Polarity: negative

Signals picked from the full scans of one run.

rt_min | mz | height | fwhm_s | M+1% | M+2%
4.92 | 312.903 | 6.8e3 | 7 | - | -
4.92 | 405.916 | 6.6e3 | 12 | - | -
4.92 | 406.912 | 5.0e3 | 10 | - | -
4.92 | 420.893 | 4.6e3 | 6 | - | -
4.94 | 670.873 | 8.6e3 | 8 | - | -
4.94 | 698.867 | 8.1e3 | 18 | - | -
4.94 | 600.864 | 7.6e3 | 6 | - | -
4.94 | 304.909 | 7.4e3 | 11 | - | -
4.94 | 449.921 | 6.6e3 | 6 | - | -
4.94 | 586.884 | 6.0e3 | 6 | - | -
4.94 | 556.891 | 5.6e3 | 6 | - | -
4.94 | 569.909 | 5.2e3 | 6 | - | -
4.94 | 541.915 | 3.6e3 | 6 | - | -
4.96 | 470.905 | 1.5e4 | 12 | - | -
4.96 | 576.883 | 1.1e4 | 24 | - | -
4.96 | 578.879 | 9.6e3 | 13 | - | -
4.96 | 456.925 | 5.7e3 | 8 | - | -
4.99 | 462.901 | 7.9e3 | 7 | - | -
4.99 | 462.083 | 7.7e3 | 10 | - | -
4.99 | 773.380 | 2.8e3 | 7 | - | -
5.02 | 226.966 | 7.4e3 | 11 | - | -
5.02 | 348.920 | 4.0e3 | 15 | - | -
5.02 | 400.931 | 3.7e3 | 8 | - | -
5.02 | 336.938 | 3.2e3 | 7 | - | -
5.09 | 327.067 | 1.2e4 | 8 | - | -
5.09 | 433.044 | 6.6e3 | 8 | - | -
5.12 | 1145.695 | 1.3e4 | 21 | 74 | -
5.12 | 275.057 | 1.3e4 | 8 | - | -
5.12 | 394.109 | 8.7e3 | 15 | - | -
5.12 | 307.151 | 4.4e3 | 8 | - | -
5.12 | 286.950 | 4.0e3 | 15 | - | -
5.12 | 266.965 | 3.9e3 | 14 | - | -
5.12 | 343.044 | 3.6e3 | 8 | - | -
5.12 | 336.028 | 3.4e3 | 8 | - | -
5.12 | 162.954 | 1.7e3 | 9 | - | -
5.16 | 348.103 | 1.5e4 | 17 | 18 | -
5.16 | 220.959 | 1.1e4 | 22 | - | -
5.16 | 722.730 | 6.8e3 | 8 | - | -
5.16 | 416.091 | 3.4e3 | 12 | - | -
5.16 | 222.956 | 1.9e3 | 12 | - | -
5.19 | 264.968 | 5.8e3 | 20 | - | -
5.22 | 154.062 | 1.4e4 | 7 | - | -
5.22 | 323.029 | 1.3e4 | 8 | - | -
5.22 | 596.125 | 1.2e4 | 7 | - | -
5.22 | 160.957 | 3.4e3 | 15 | - | -
5.25 | 338.989 | 8.9e3 | 8 | - | -
5.35 | 332.871 | 1.3e4 | 6 | - | -
5.35 | 302.136 | 1.0e4 | 12 | - | -
5.35 | 786.577 | 9.8e3 | 6 | - | -
5.38 | 540.747 | 1.4e4 | 8 | - | -
5.41 | 366.868 | 1.5e4 | 9 | - | -
5.41 | 774.663 | 1.5e4 | 12 | - | -
5.45 | 668.769 | 1.2e4 | 6 | - | -
5.47 | 190.422 | 1.4e4 | 7 | - | -
5.52 | 1044.528 | 1.5e4 | 9 | - | -
5.86 | 209.030 | 1.3e4 | 10 | - | -
5.88 | 108.515 | 1.1e4 | 10 | - | -
5.91 | 170.555 | 7.7e3 | 8 | - | -
5.93 | 819.152 | 1.4e4 | 6 | - | -
5.98 | 260.980 | 1.4e4 | 6 | - | -
6.00 | 453.015 | 7.9e3 | 11 | - | -
6.02 | 479.057 | 1.3e4 | 7 | - | -
6.02 | 311.109 | 7.0e3 | 8 | - | -
6.09 | 161.045 | 1.2e4 | 38 | - | -
6.09 | 112.531 | 1.2e4 | 10 | - | -
6.19 | 157.037 | 1.5e4 | 6 | - | -
6.19 | 392.052 | 1.0e4 | 7 | - | -
6.22 | 631.173 | 9.4e3 | 7 | - | -
6.22 | 377.006 | 4.9e3 | 6 | - | -
6.24 | 285.083 | 1.0e4 | 7 | - | -
6.24 | 295.067 | 8.5e3 | 9 | - | -
6.29 | 112.531 | 1.2e4 | 15 | - | -
6.29 | 489.087 | 9.1e3 | 5 | - | -
6.29 | 337.039 | 7.1e3 | 13 | - | -
6.29 | 329.073 | 5.1e3 | 7 | - | -
6.29 | 565.049 | 4.4e3 | 13 | - | -
6.29 | 195.051 | 3.9e3 | 19 | - | -
6.31 | 461.152 | 7.3e3 | 7 | - | -
6.31 | 467.985 | 6.6e3 | 11 | - | -
6.33 | 289.937 | 1.4e4 | 15 | - | -
6.33 | 552.134 | 1.1e4 | 7 | - | -
6.33 | 261.073 | 6.9e3 | 5 | - | -
6.36 | 638.195 | 1.2e4 | 7 | - | -
6.36 | 537.124 | 1.0e4 | 7 | - | -
6.36 | 403.110 | 7.3e3 | 16 | - | -
6.36 | 531.157 | 7.1e3 | 6 | - | -
6.38 | 160.542 | 1.5e4 | 7 | - | -
6.38 | 861.194 | 1.5e4 | 6 | - | -
6.38 | 471.136 | 1.3e4 | 6 | - | -
6.38 | 250.574 | 1.2e4 | 6 | - | -
6.38 | 575.079 | 9.1e3 | 9 | - | -
6.38 | 217.036 | 8.9e3 | 7 | - | -
6.38 | 327.057 | 8.0e3 | 6 | - | -
6.38 | 321.588 | 8.0e3 | 6 | - | -
6.38 | 554.058 | 6.8e3 | 7 | - | -
6.38 | 664.002 | 4.3e3 | 7 | - | -
6.38 | 264.968 | 4.1e3 | 12 | - | -
6.40 | 218.962 | 1.4e4 | 41 | - | -
6.40 | 569.135 | 1.2e4 | 7 | - | -
6.40 | 541.052 | 8.1e3 | 7 | - | -
6.40 | 208.054 | 5.0e3 | 9 | - | -
6.45 | 586.048 | 9.9e3 | 15 | - | -
6.45 | 353.072 | 9.0e3 | 8 | - | -
6.45 | 348.103 | 4.7e3 | 6 | - | -
6.67 | 407.005 | 1.5e4 | 11 | - | -
6.67 | 997.082 | 1.2e4 | 8 | - | -
6.67 | 210.502 | 1.1e4 | 13 | - | -
6.67 | 298.529 | 9.7e3 | 10 | - | -
6.69 | 288.987 | 1.5e4 | 25 | - | -
6.69 | 288.997 | 1.3e4 | 14 | - | -
6.69 | 569.172 | 1.3e4 | 11 | - | -
6.69 | 955.145 | 1.1e4 | 10 | - | -
6.69 | 503.004 | 1.1e4 | 11 | - | -
6.69 | 638.983 | 1.0e4 | 8 | - | -
6.69 | 725.163 | 9.9e3 | 8 | - | -
6.69 | 880.970 | 8.7e3 | 8 | - | -
6.69 | 725.963 | 6.5e3 | 7 | - | -
6.72 | 518.970 | 1.5e4 | 17 | - | -
6.72 | 1021.348 | 1.5e4 | 19 | 49 | -
6.72 | 569.980 | 1.4e4 | 14 | 33 | -
6.75 | 555.014 | 1.5e4 | 20 | - | -
6.75 | 747.145 | 1.4e4 | 16 | - | -
6.75 | 849.020 | 1.0e4 | 13 | - | -
6.75 | 161.045 | 8.8e3 | 14 | - | -
6.75 | 805.416 | 8.7e3 | 23 | - | -
6.75 | 652.982 | 6.1e3 | 8 | - | -
6.75 | 940.986 | 5.3e3 | 11 | - | -
6.78 | 458.958 | 1.3e4 | 13 | - | -
6.78 | 555.027 | 9.1e3 | 14 | - | -
6.78 | 427.010 | 8.8e3 | 12 | - | -
6.78 | 539.050 | 8.2e3 | 17 | - | -
6.78 | 732.977 | 5.2e3 | 14 | - | -
6.78 | 473.914 | 4.8e3 | 11 | - | -
6.80 | 511.167 | 4.0e3 | 17 | - | -
6.83 | 226.065 | 1.4e4 | 117 | - | -
6.83 | 497.010 | 1.4e4 | 23 | - | -
6.83 | 592.981 | 1.2e4 | 20 | - | -
6.83 | 377.953 | 1.1e4 | 23 | - | -
6.83 | 326.943 | 7.7e3 | 21 | - | -
6.83 | 784.999 | 4.5e3 | 12 | - | -
6.83 | 540.952 | 4.2e3 | 18 | - | -
6.83 | 866.000 | 4.1e3 | 6 | - | -
6.83 | 275.022 | 3.9e3 | 12 | - | -
6.83 | 607.937 | 3.8e3 | 12 | - | -
6.83 | 268.039 | 3.8e3 | 14 | - | -
6.83 | 181.499 | 3.1e3 | 15 | - | -
6.85 | 561.032 | 7.8e3 | 23 | - | -
6.85 | 705.114 | 6.9e3 | 17 | - | -
6.85 | 806.990 | 5.5e3 | 11 | - | -
6.85 | 227.066 | 4.8e3 | 12 | - | -
6.85 | 460.973 | 4.8e3 | 12 | - | -
6.85 | 578.982 | 3.7e3 | 17 | - | -
6.85 | 806.418 | 3.7e3 | 21 | - | -
6.88 | 257.078 | 7.8e3 | 11 | - | -
6.88 | 192.023 | 5.7e3 | 11 | - | -
6.88 | 112.531 | 5.3e3 | 6 | - | -
6.88 | 404.084 | 3.9e3 | 15 | - | -
6.88 | 726.991 | 3.7e3 | 20 | - | -
6.88 | 402.992 | 3.2e3 | 12 | - | -
6.88 | 348.999 | 3.2e3 | 29 | - | -
6.90 | 534.975 | 1.1e4 | 23 | - | -
6.90 | 748.985 | 5.0e3 | 18 | - | -
6.90 | 362.989 | 4.9e3 | 21 | - | -
6.90 | 690.980 | 4.8e3 | 37 | - | -
6.90 | 462.089 | 4.0e3 | 9 | - | -
6.90 | 481.045 | 2.8e3 | 18 | - | -
6.90 | 348.005 | 1.5e3 | 18 | - | -
6.93 | 669.002 | 4.8e3 | 17 | - | -
6.95 | 653.025 | 7.8e3 | 17 | - | -
6.95 | 470.152 | 3.5e3 | 15 | - | -
6.95 | 230.982 | 2.9e3 | 4 | - | -
6.98 | 284.039 | 3.9e3 | 17 | - | -
6.98 | 460.963 | 3.8e3 | 17 | - | -
6.98 | 208.054 | 3.2e3 | 43 | - | -
6.98 | 344.987 | 2.6e3 | 6 | - | -
7.00 | 565.048 | 3.4e3 | 44 | - | -
7.03 | 689.140 | 6.4e3 | 17 | - | -
7.03 | 647.109 | 3.4e3 | 44 | - | -
7.03 | 400.953 | 3.3e3 | 21 | - | -
7.05 | 313.078 | 1.0e4 | 53 | - | -
7.05 | 112.531 | 5.6e3 | 28 | - | -
7.05 | 330.044 | 3.7e3 | 24 | - | -
7.05 | 308.062 | 3.3e3 | 23 | - | -
7.05 | 439.077 | 3.0e3 | 26 | - | -
7.08 | 560.027 | 3.0e3 | 15 | - | -
7.11 | 675.006 | 5.5e3 | 39 | - | -
7.11 | 384.979 | 5.4e3 | 32 | - | -
7.11 | 388.050 | 2.7e3 | 8 | - | -
7.11 | 509.047 | 2.5e3 | 11 | - | -
7.11 | 480.036 | 1.8e3 | 17 | - | -
7.13 | 503.027 | 8.1e3 | 46 | - | -
7.13 | 391.033 | 6.1e3 | 15 | - | -
7.13 | 668.984 | 3.8e3 | 40 | - | -
7.13 | 636.045 | 3.0e3 | 13 | - | -
7.13 | 225.066 | 1.7e3 | 13 | - | -
7.13 | 556.958 | 1.6e3 | 26 | - | -
7.16 | 161.045 | 7.5e3 | 57 | - | -
7.16 | 268.937 | 3.7e3 | 45 | - | -
7.16 | 230.991 | 2.8e3 | 24 | - | -
7.16 | 402.968 | 2.5e3 | 47 | - | -
7.21 | 387.115 | 6.2e3 | 39 | - | -
7.21 | 180.059 | 1.9e3 | 76 | - | -
7.24 | 346.018 | 3.5e3 | 24 | - | -
7.27 | 222.765 | 3.5e3 | 9 | - | -
7.27 | 502.022 | 2.8e3 | 27 | - | -
7.30 | 252.964 | 3.6e3 | 61 | - | -
7.30 | 620.070 | 2.4e3 | 18 | - | -
7.33 | 927.293 | 1.9e3 | 17 | - | -
7.36 | 653.007 | 2.8e3 | 31 | - | -
7.36 | 201.002 | 2.2e3 | 48 | - | -
7.36 | 648.952 | 2.1e3 | 31 | - | -
7.39 | 216.976 | 2.5e3 | 25 | - | -
7.39 | 803.113 | 2.1e3 | 20 | - | -
7.39 | 152.496 | 1.9e3 | 9 | - | -
7.39 | 658.026 | 1.6e3 | 20 | - | -
7.45 | 402.959 | 2.0e3 | 22 | - | -
7.45 | 358.911 | 1.6e3 | 37 | - | -
7.48 | 777.195 | 2.9e3 | 20 | - | -
7.51 | 476.968 | 1.0e4 | 66 | - | -
7.51 | 643.173 | 4.2e3 | 25 | - | -
7.51 | 485.046 | 2.5e3 | 16 | - | -
7.55 | 626.956 | 4.1e3 | 37 | - | -
7.55 | 133.014 | 3.8e3 | 39 | - | -
7.55 | 446.025 | 2.7e3 | 35 | - | -
7.55 | 328.957 | 2.5e3 | 44 | - | -
7.55 | 558.974 | 1.8e3 | 24 | - | -
7.55 | 262.972 | 1.7e3 | 37 | - | -
7.55 | 542.997 | 1.6e3 | 13 | - | -
7.57 | 305.995 | 3.9e3 | 60 | - | -
7.57 | 751.022 | 3.6e3 | 35 | - | -
7.57 | 326.974 | 3.5e3 | 52 | - | -
7.57 | 424.941 | 2.9e3 | 37 | - | -
7.57 | 342.937 | 2.5e3 | 39 | - | -
7.57 | 321.082 | 2.4e3 | 16 | - | -
7.60 | 112.531 | 3.9e3 | 33 | - | -
7.60 | 618.976 | 2.4e3 | 33 | - | -
7.60 | 268.039 | 1.8e3 | 26 | - | -
7.63 | 595.019 | 1.4e4 | 42 | - | -
7.63 | 462.971 | 3.3e3 | 35 | - | -
7.63 | 455.980 | 1.3e3 | 16 | - | -
7.66 | 579.043 | 1.1e4 | 39 | - | -
7.66 | 632.975 | 8.1e3 | 42 | - | -
7.66 | 610.996 | 4.9e3 | 42 | - | -
7.66 | 455.104 | 4.5e3 | 39 | - | -
7.66 | 386.995 | 3.1e3 | 54 | - | -
7.66 | 558.963 | 2.3e3 | 33 | - | -
7.66 | 144.509 | 2.2e3 | 44 | - | -
7.66 | 903.415 | 2.2e3 | 44 | - | -
7.66 | 330.946 | 1.5e3 | 31 | - | -
7.70 | 964.347 | 5.5e3 | 53 | - | -
7.70 | 609.972 | 4.3e3 | 31 | - | -
7.70 | 632.957 | 2.8e3 | 44 | - | -
7.70 | 224.763 | 2.5e3 | 39 | - | -
7.70 | 536.971 | 1.8e3 | 15 | - | -
7.70 | 498.946 | 1.7e3 | 41 | - | -
7.70 | 492.932 | 1.3e3 | 21 | - | -
7.73 | 610.979 | 1.0e4 | 39 | - | -
7.73 | 595.003 | 8.5e3 | 37 | 16 | 22
7.73 | 453.969 | 6.4e3 | 33 | - | -
7.73 | 290.994 | 4.6e3 | 42 | - | -
7.73 | 350.988 | 4.2e3 | 46 | - | -
7.73 | 766.993 | 3.9e3 | 30 | - | -
7.73 | 596.023 | 3.9e3 | 26 | - | -
7.73 | 491.925 | 2.4e3 | 33 | - | -
7.73 | 1265.985 | 2.2e3 | 79 | - | -
7.73 | 244.962 | 1.8e3 | 31 | - | -
7.73 | 938.966 | 1.8e3 | 13 | - | -
7.73 | 348.956 | 1.7e3 | 15 | - | -
7.73 | 350.931 | 1.6e3 | 22 | - | -
7.76 | 648.935 | 2.4e3 | 41 | - | -
7.76 | 275.022 | 2.1e3 | 26 | - | -
7.76 | 408.967 | 2.0e3 | 26 | - | -
7.76 | 922.994 | 1.9e3 | 13 | - | -
7.76 | 402.950 | 1.7e3 | 50 | - | -
7.79 | 747.411 | 1.5e4 | 71 | 42 | 11
7.79 | 454.977 | 1.0e4 | 37 | - | -
7.79 | 319.947 | 9.6e3 | 37 | - | -
7.79 | 304.983 | 7.4e3 | 44 | 12 | -
7.79 | 320.955 | 6.6e3 | 48 | - | -
7.79 | 475.951 | 3.5e3 | 26 | - | -
7.79 | 423.027 | 3.2e3 | 44 | - | -
7.79 | 482.977 | 3.1e3 | 44 | - | -
7.79 | 581.019 | 2.6e3 | 26 | - | -
7.79 | 638.982 | 2.6e3 | 33 | - | -
7.79 | 477.971 | 2.1e3 | 15 | - | -
7.79 | 409.942 | 1.8e3 | 22 | - | -
7.79 | 616.982 | 1.7e3 | 39 | - | -
7.82 | 617.000 | 1.1e4 | 44 | 22 | -
7.82 | 625.948 | 3.4e3 | 24 | - | -
7.82 | 306.990 | 3.3e3 | 62 | - | -
7.82 | 326.965 | 2.9e3 | 39 | - | -
7.82 | 782.958 | 2.3e3 | 39 | - | -
7.82 | 965.350 | 2.1e3 | 33 | - | -
7.82 | 152.496 | 1.8e3 | 30 | - | -
7.85 | 601.025 | 5.9e3 | 42 | - | -
7.85 | 328.949 | 3.3e3 | 35 | - | -
7.85 | 467.003 | 2.8e3 | 21 | - | -
7.85 | 788.977 | 2.4e3 | 37 | - | -
7.85 | 735.048 | 2.3e3 | 11 | - | -
7.85 | 341.929 | 2.0e3 | 13 | - | -
7.85 | 275.921 | 1.7e3 | 28 | - | -
7.85 | 656.013 | 1.4e3 | 10 | - | -
7.88 | 963.343 | 1.2e4 | 69 | - | -
7.88 | 311.000 | 3.9e3 | 41 | - | -
7.88 | 445.000 | 1.9e3 | 21 | - | -
7.88 | 514.177 | 1.5e3 | 25 | - | -
7.88 | 369.005 | 1.4e3 | 21 | - | -
7.88 | 511.167 | 1.4e3 | 17 | - | -
7.98 | 392.936 | 1.5e3 | 30 | - | -
7.98 | 225.065 | 1.3e3 | 17 | - | -
8.01 | 453.020 | 3.3e3 | 10 | - | -
8.01 | 405.049 | 1.5e3 | 15 | - | -
8.04 | 374.966 | 3.5e3 | 21 | - | -
8.04 | 475.011 | 3.1e3 | 8 | - | -
8.04 | 365.004 | 2.6e3 | 10 | - | -
8.04 | 390.940 | 2.2e3 | 27 | - | -
8.04 | 376.963 | 2.0e3 | 36 | - | -
8.07 | 303.033 | 9.0e3 | 13 | - | -
8.07 | 319.007 | 6.4e3 | 13 | - | -
8.07 | 193.035 | 3.3e3 | 25 | - | -
8.07 | 504.106 | 2.5e3 | 17 | - | -
8.07 | 464.098 | 2.1e3 | 15 | - | -
8.07 | 380.156 | 2.1e3 | 15 | - | -
8.07 | 309.083 | 1.9e3 | 19 | - | -
8.10 | 327.093 | 1.3e4 | 19 | - | -
8.10 | 533.017 | 5.1e3 | 13 | - | -
8.10 | 317.049 | 4.5e3 | 15 | - | -
8.10 | 517.042 | 4.3e3 | 13 | - | -
8.10 | 333.023 | 2.9e3 | 10 | - | -
8.10 | 230.991 | 2.7e3 | 19 | - | -
8.10 | 977.358 | 2.3e3 | 15 | - | -
8.14 | 605.194 | 5.4e3 | 21 | - | -
8.14 | 511.026 | 4.0e3 | 13 | - | -
8.14 | 147.030 | 3.3e3 | 17 | - | -
8.14 | 525.041 | 2.9e3 | 12 | - | -
8.14 | 295.067 | 2.7e3 | 12 | - | -
8.14 | 377.004 | 2.5e3 | 15 | - | -
8.14 | 363.015 | 1.9e3 | 8 | - | -
8.14 | 276.988 | 1.6e3 | 24 | - | -
8.14 | 411.055 | 1.4e3 | 20 | - | -
8.17 | 377.013 | 1.5e4 | 15 | 10 | 8
8.17 | 589.064 | 6.5e3 | 15 | - | -
8.17 | 583.046 | 4.9e3 | 14 | - | -
8.17 | 339.057 | 4.8e3 | 13 | - | -
8.17 | 191.020 | 4.5e3 | 25 | - | -
8.17 | 629.184 | 4.5e3 | 34 | - | -
8.17 | 391.968 | 3.2e3 | 17 | - | -
8.17 | 383.021 | 3.2e3 | 19 | - | -
8.17 | 547.033 | 3.1e3 | 12 | - | -
8.17 | 531.058 | 2.4e3 | 10 | - | -
8.17 | 303.012 | 2.4e3 | 30 | - | -
8.17 | 423.010 | 2.3e3 | 23 | - | -
8.17 | 761.427 | 2.3e3 | 21 | - | -
8.17 | 392.977 | 2.2e3 | 10 | - | -
8.17 | 599.020 | 2.1e3 | 13 | - | -
8.17 | 459.015 | 2.0e3 | 23 | - | -
8.20 | 375.055 | 1.4e4 | 17 | 17 | -
8.20 | 391.028 | 8.0e3 | 17 | - | -
8.20 | 605.039 | 5.3e3 | 15 | - | -
8.20 | 603.079 | 2.2e3 | 13 | - | -
8.20 | 366.999 | 2.1e3 | 17 | - | -
8.23 | 385.099 | 1.5e4 | 28 | 15 | -
8.23 | 661.085 | 6.3e3 | 18 | - | -
8.23 | 1035.366 | 5.3e3 | 20 | - | -
8.23 | 435.018 | 4.7e3 | 18 | - | -
8.23 | 425.005 | 3.7e3 | 24 | - | -
8.23 | 462.961 | 3.2e3 | 49 | - | -
8.23 | 619.055 | 3.0e3 | 10 | - | -
8.23 | 427.002 | 2.2e3 | 22 | - | -
8.23 | 472.998 | 1.8e3 | 18 | - | -
8.23 | 1135.659 | 1.7e3 | 28 | - | -
8.27 | 554.146 | 6.8e3 | 26 | - | -
8.27 | 173.009 | 6.3e3 | 18 | - | -
8.27 | 677.060 | 6.2e3 | 13 | 20 | -
8.27 | 819.432 | 5.7e3 | 30 | 47 | -
8.27 | 455.042 | 4.5e3 | 22 | - | -
8.27 | 655.081 | 3.8e3 | 13 | - | -
8.27 | 639.104 | 3.2e3 | 16 | - | -
8.27 | 303.003 | 3.0e3 | 20 | - | -
8.27 | 435.036 | 2.4e3 | 11 | - | -
8.27 | 437.025 | 2.0e3 | 17 | - | -
8.27 | 421.021 | 1.9e3 | 18 | - | -
8.27 | 398.995 | 1.9e3 | 23 | - | -
8.27 | 592.101 | 1.5e3 | 42 | - | -
8.30 | 273.023 | 1.2e4 | 41 | - | -
8.30 | 288.997 | 6.6e3 | 35 | - | -
8.30 | 547.152 | 5.0e3 | 24 | 27 | -
8.30 | 655.064 | 3.3e3 | 16 | - | -
8.30 | 453.086 | 2.5e3 | 27 | - | -
8.30 | 304.960 | 1.8e3 | 24 | - | -
8.30 | 449.974 | 1.8e3 | 18 | - | -
8.30 | 469.059 | 1.6e3 | 27 | - | -
8.30 | 441.027 | 1.6e3 | 14 | - | -
8.30 | 219.965 | 1.5e3 | 75 | - | -
8.33 | 419.045 | 8.3e3 | 20 | - | -
8.33 | 160.957 | 2.5e3 | 68 | - | -
8.33 | 1036.368 | 2.0e3 | 28 | - | -
8.33 | 401.034 | 1.4e3 | 18 | - | -
8.36 | 463.990 | 5.5e3 | 22 | 33 | -
8.36 | 161.045 | 5.1e3 | 60 | - | -
